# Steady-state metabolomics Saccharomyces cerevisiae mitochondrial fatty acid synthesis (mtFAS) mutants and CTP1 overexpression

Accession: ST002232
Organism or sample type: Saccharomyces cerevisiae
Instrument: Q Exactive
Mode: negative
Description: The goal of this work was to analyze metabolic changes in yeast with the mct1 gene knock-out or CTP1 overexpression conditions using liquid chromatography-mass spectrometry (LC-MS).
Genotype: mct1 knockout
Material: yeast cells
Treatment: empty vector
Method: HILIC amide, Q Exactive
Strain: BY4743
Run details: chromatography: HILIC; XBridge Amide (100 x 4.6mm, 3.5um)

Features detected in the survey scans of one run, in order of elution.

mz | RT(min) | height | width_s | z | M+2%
101.027 | 8.20 | 4.7e6 | 3 | - | -
480.189 | 8.20 | 4.7e6 | 7 | 1 | -
604.247 | 8.20 | 1.6e6 | 5 | - | -
106.041 | 8.21 | 6.6e6 | 1 | - | -
245.122 | 8.21 | 6.0e6 | 15 | - | -
107.036 | 8.21 | 3.2e6 | 1 | - | -
170.119 | 8.21 | 1.7e6 | 7 | - | -
388.118 | 8.21 | 1.4e6 | 5 | - | -
131.095 | 8.21 | 5.5e6 | 3 | - | -
173.101 | 8.21 | 3.6e6 | 6 | - | -
186.077 | 8.21 | 3.2e6 | 13 | - | -
159.041 | 8.21 | 1.4e6 | 4 | - | -
256.119 | 8.22 | 3.3e6 | 12 | 1 | -
189.088 | 8.22 | 2.7e6 | 4 | - | -
124.008 | 8.22 | 2.3e6 | 6 | - | -
603.244 | 8.22 | 4.7e6 | 6 | - | -
145.062 | 8.22 | 2.7e6 | 5 | - | -
371.193 | 8.22 | 2.6e6 | 9 | - | -
275.133 | 8.22 | 2.5e6 | 9 | - | -
656.155 | 8.22 | 2.4e6 | 7 | - | -
336.076 | 8.22 | 2.7e6 | 9 | - | -
182.119 | 8.22 | 1.4e6 | 11 | - | -
479.193 | 8.22 | 1.3e6 | 8 | - | -
131.085 | 8.23 | 4.6e6 | 12 | - | -
215.112 | 8.23 | 4.4e6 | 9 | - | -
234.135 | 8.23 | 4.1e6 | 6 | - | -
152.108 | 8.23 | 3.5e6 | 9 | - | -
284.161 | 8.23 | 3.3e6 | 8 | - | -
83.014 | 8.23 | 3.2e6 | 4 | - | -
292.153 | 8.23 | 2.4e6 | 2 | - | -
262.093 | 8.23 | 1.5e6 | 7 | - | -
141.031 | 8.23 | 1.4e6 | 4 | - | -
303.065 | 8.23 | 1.4e6 | 6 | - | -
212.129 | 8.23 | 1.3e6 | 13 | - | -
117.929 | 8.24 | 5.3e6 | 48 | - | -
298.129 | 8.24 | 4.4e6 | 6 | - | -
110.098 | 8.24 | 4.0e6 | 6 | - | -
377.156 | 8.24 | 3.0e6 | 5 | - | -
293.114 | 8.24 | 1.6e6 | 5 | - | -
174.043 | 8.24 | 1.3e6 | 7 | - | -
